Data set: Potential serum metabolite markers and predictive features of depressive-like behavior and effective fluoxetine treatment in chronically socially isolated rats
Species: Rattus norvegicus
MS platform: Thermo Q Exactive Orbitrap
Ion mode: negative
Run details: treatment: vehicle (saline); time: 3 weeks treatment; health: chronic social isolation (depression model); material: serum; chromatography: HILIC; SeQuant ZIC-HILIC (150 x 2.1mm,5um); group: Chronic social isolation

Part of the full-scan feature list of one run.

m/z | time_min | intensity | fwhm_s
160.8430 | 0.20 | 5.0e5 | 14
141.8692 | 0.20 | 1.5e5 | 25
143.8663 | 0.20 | 9.3e4 | 43
122.8955 | 0.20 | 3.9e4 | 43
159.8796 | 0.20 | 2.8e4 | 43
124.8925 | 0.20 | 1.3e4 | 43
214.8806 | 0.26 | 7.2e4 | 43
161.8768 | 0.26 | 1.7e4 | 43
90.0284 | 0.32 | 1.5e5 | 18
160.8431 | 0.38 | 5.6e5 | 14
162.8402 | 0.38 | 5.0e5 | 28
190.9293 | 0.38 | 7.4e4 | 42
146.9398 | 0.38 | 3.4e4 | 46
161.8434 | 0.38 | 2.5e4 | 43
187.8618 | 0.44 | 2.9e5 | 46
189.8588 | 0.44 | 1.9e5 | 43
159.8462 | 0.44 | 1.4e4 | 39
86.0001 | 0.50 | 2.4e5 | 32
94.9259 | 0.50 | 5.3e4 | 28
120.9025 | 0.55 | 5.1e4 | 39
92.0352 | 0.67 | 1.9e5 | 14
83.0255 | 0.67 | 1.1e5 | 38
162.8401 | 0.73 | 5.4e5 | 17
160.8430 | 0.73 | 5.3e5 | 17
144.9246 | 0.73 | 7.8e4 | 31
158.8477 | 0.73 | 3.6e4 | 43
138.0320 | 0.73 | 3.6e4 | 14
196.8120 | 0.73 | 1.3e4 | 46
141.0220 | 0.73 | 8.7e3 | 14
365.2355 | 0.84 | 3.6e5 | 10
110.9771 | 0.90 | 5.6e5 | 13
79.9566 | 0.90 | 2.6e5 | 17
250.1451 | 0.90 | 1.2e5 | 20
101.9347 | 0.90 | 1.6e4 | 23
267.1599 | 0.95 | 4.8e5 | 10
209.1189 | 0.95 | 3.9e5 | 10
475.3069 | 0.95 | 3.5e5 | 20
162.9834 | 0.95 | 2.3e5 | 20
337.2384 | 0.95 | 2.2e5 | 13
249.1508 | 0.95 | 2.1e5 | 10
211.1346 | 0.95 | 1.6e5 | 10
193.8161 | 0.95 | 9.4e4 | 17
79.9559 | 0.95 | 7.8e4 | 17
161.0242 | 0.95 | 7.1e4 | 17
167.1087 | 0.95 | 7.0e4 | 24
277.1448 | 0.95 | 6.5e4 | 27
236.1055 | 0.95 | 4.3e4 | 23
94.9728 | 0.95 | 1.8e4 | 24
100.0047 | 0.95 | 1.8e4 | 23
179.1086 | 1.01 | 5.0e5 | 10
138.0209 | 1.01 | 4.4e5 | 20
121.0308 | 1.01 | 3.9e5 | 13
257.1761 | 1.01 | 3.7e5 | 21
199.0983 | 1.01 | 3.5e5 | 20
377.1999 | 1.01 | 3.3e5 | 13
143.0725 | 1.01 | 2.7e5 | 20
158.0832 | 1.01 | 2.6e5 | 17
179.0552 | 1.01 | 2.6e5 | 13
255.1604 | 1.01 | 2.4e5 | 17
435.2752 | 1.01 | 2.1e5 | 17
169.0880 | 1.01 | 2.0e5 | 20
115.0415 | 1.01 | 2.0e5 | 20
183.1033 | 1.01 | 1.9e5 | 20
237.1136 | 1.01 | 1.9e5 | 20
231.9320 | 1.01 | 1.6e5 | 13
157.0880 | 1.01 | 1.4e5 | 13
269.1759 | 1.01 | 1.3e5 | 17
477.3228 | 1.01 | 1.2e5 | 27
263.1286 | 1.01 | 9.1e4 | 17
155.0725 | 1.01 | 8.9e4 | 24
197.1188 | 1.01 | 7.9e4 | 17
337.2287 | 1.01 | 7.3e4 | 24
161.0467 | 1.01 | 7.1e4 | 20
140.0365 | 1.01 | 5.7e4 | 20
505.3540 | 1.01 | 5.5e4 | 27
347.1864 | 1.01 | 5.4e4 | 27
126.9372 | 1.06 | 3.2e5 | 17
87.0094 | 1.06 | 3.2e5 | 17
66.0097 | 1.06 | 2.8e5 | 10
116.9085 | 1.06 | 2.8e5 | 17
164.8370 | 1.06 | 2.6e5 | 17
118.9055 | 1.06 | 2.6e5 | 17
92.0352 | 1.06 | 2.5e5 | 27
885.5489 | 1.06 | 2.5e5 | 10
90.0284 | 1.06 | 2.1e5 | 20
128.9343 | 1.06 | 2.0e5 | 20
201.8027 | 1.06 | 2.0e5 | 17
75.0090 | 1.06 | 1.6e5 | 17
96.0100 | 1.12 | 2.2e5 | 10
183.0055 | 1.12 | 2.1e5 | 14
119.9484 | 1.12 | 2.8e4 | 14
133.9931 | 1.12 | 1.6e4 | 17
218.1039 | 1.18 | 3.0e5 | 17
256.0651 | 1.18 | 1.9e5 | 14
134.8960 | 1.18 | 1.5e5 | 17
146.9672 | 1.18 | 7.2e4 | 17
138.0321 | 1.18 | 5.1e4 | 21
136.8929 | 1.18 | 4.3e4 | 17
204.1247 | 1.18 | 4.1e4 | 14
254.0803 | 1.18 | 3.9e4 | 17
430.1270 | 1.18 | 2.5e4 | 14
447.1176 | 1.18 | 2.2e4 | 14
135.8960 | 1.18 | 1.5e4 | 14
157.0881 | 1.24 | 5.1e5 | 11
103.0410 | 1.24 | 4.7e5 | 24
121.0309 | 1.24 | 3.2e5 | 14
359.2229 | 1.24 | 2.9e5 | 14
185.0828 | 1.24 | 2.1e5 | 24
261.0438 | 1.24 | 2.1e5 | 14
361.2386 | 1.24 | 1.6e5 | 11
172.0415 | 1.24 | 1.1e5 | 17
373.1963 | 1.24 | 1.0e5 | 11
372.2028 | 1.24 | 8.4e4 | 11
281.0990 | 1.24 | 7.2e4 | 21
221.0128 | 1.24 | 7.1e4 | 14
208.0656 | 1.24 | 5.5e4 | 14
161.9147 | 1.24 | 1.2e4 | 14
229.1449 | 1.30 | 5.8e5 | 10
195.0306 | 1.30 | 3.4e5 | 10
171.0673 | 1.30 | 1.7e5 | 14
179.0723 | 1.30 | 1.6e5 | 10
183.1034 | 1.30 | 1.6e5 | 21
451.2702 | 1.30 | 1.6e5 | 17
137.0985 | 1.30 | 1.4e5 | 11
215.1294 | 1.30 | 1.3e5 | 17
179.1087 | 1.36 | 4.2e5 | 17
299.2592 | 1.36 | 2.8e5 | 10
369.2284 | 1.36 | 2.6e5 | 13
153.0569 | 1.36 | 2.2e5 | 14
414.2135 | 1.36 | 2.1e5 | 14
225.1138 | 1.36 | 2.1e5 | 14
223.0981 | 1.36 | 1.7e5 | 14
315.1966 | 1.36 | 1.3e5 | 10
227.1295 | 1.36 | 1.2e5 | 14
122.0261 | 1.36 | 1.1e5 | 14
353.2333 | 1.36 | 9.9e4 | 17
169.0880 | 1.36 | 9.2e4 | 14
331.1915 | 1.36 | 7.2e4 | 14
149.0256 | 1.36 | 6.9e4 | 24
391.2129 | 1.36 | 6.3e4 | 14
109.0673 | 1.36 | 5.7e4 | 14
281.0125 | 1.36 | 5.6e4 | 17
403.1891 | 1.36 | 5.4e4 | 14
251.1291 | 1.36 | 4.5e4 | 21
269.2122 | 1.36 | 4.2e4 | 10
365.1967 | 1.36 | 3.2e4 | 14
193.0877 | 1.36 | 3.1e4 | 17
383.2079 | 1.36 | 2.9e4 | 14
233.0129 | 1.41 | 4.2e5 | 14
367.2130 | 1.41 | 4.0e5 | 13
125.9302 | 1.41 | 2.2e5 | 13
375.2177 | 1.41 | 2.0e5 | 10
199.0983 | 1.41 | 2.0e5 | 10
235.0285 | 1.41 | 1.9e5 | 14
202.9660 | 1.41 | 1.8e5 | 14
377.2333 | 1.41 | 8.6e4 | 10
243.1238 | 1.41 | 8.3e4 | 10
157.0517 | 1.41 | 7.1e4 | 10
213.1139 | 1.41 | 6.4e4 | 10
271.1553 | 1.41 | 5.6e4 | 10
239.1293 | 1.41 | 5.1e4 | 14
194.0829 | 1.41 | 4.7e4 | 14
285.1341 | 1.41 | 3.5e4 | 10
118.0174 | 1.41 | 2.6e4 | 17
138.8615 | 1.41 | 2.4e4 | 21
323.1897 | 1.47 | 4.0e5 | 10
132.8691 | 1.47 | 3.5e5 | 23
134.8663 | 1.47 | 2.1e5 | 26
217.1084 | 1.47 | 1.0e5 | 23
136.8643 | 1.47 | 7.2e4 | 39
91.0043 | 1.52 | 5.3e5 | 117
188.0934 | 1.52 | 5.0e5 | 16
144.0676 | 1.52 | 4.0e5 | 19
121.0307 | 1.52 | 3.0e5 | 13
156.0677 | 1.57 | 3.0e5 | 13
162.9833 | 1.57 | 2.1e5 | 16
89.0311 | 1.62 | 3.5e5 | 29
120.9025 | 1.62 | 3.3e5 | 19
162.8949 | 1.62 | 2.6e5 | 19
128.9343 | 1.62 | 2.5e5 | 32
186.0463 | 1.62 | 2.4e5 | 29
160.8979 | 1.62 | 1.9e5 | 23
72.9932 | 1.62 | 1.4e5 | 26
217.0721 | 1.62 | 6.0e4 | 48
230.1036 | 1.68 | 2.8e5 | 22
160.0626 | 1.73 | 5.2e5 | 10
89.0340 | 1.73 | 3.6e5 | 10
245.0488 | 1.73 | 3.4e5 | 13
134.8959 | 1.73 | 1.8e5 | 32
197.8086 | 1.73 | 1.5e5 | 26
89.0367 | 1.73 | 1.3e5 | 19
142.0520 | 1.73 | 1.0e5 | 22
157.0128 | 1.73 | 6.2e4 | 35
130.9312 | 1.73 | 5.4e4 | 26
84.9911 | 1.73 | 5.2e4 | 22
188.0461 | 1.73 | 5.1e4 | 16
329.0699 | 1.79 | 4.7e5 | 13
265.0751 | 1.79 | 4.7e5 | 13
188.9504 | 1.79 | 2.2e5 | 29
85.0299 | 1.79 | 1.5e5 | 29
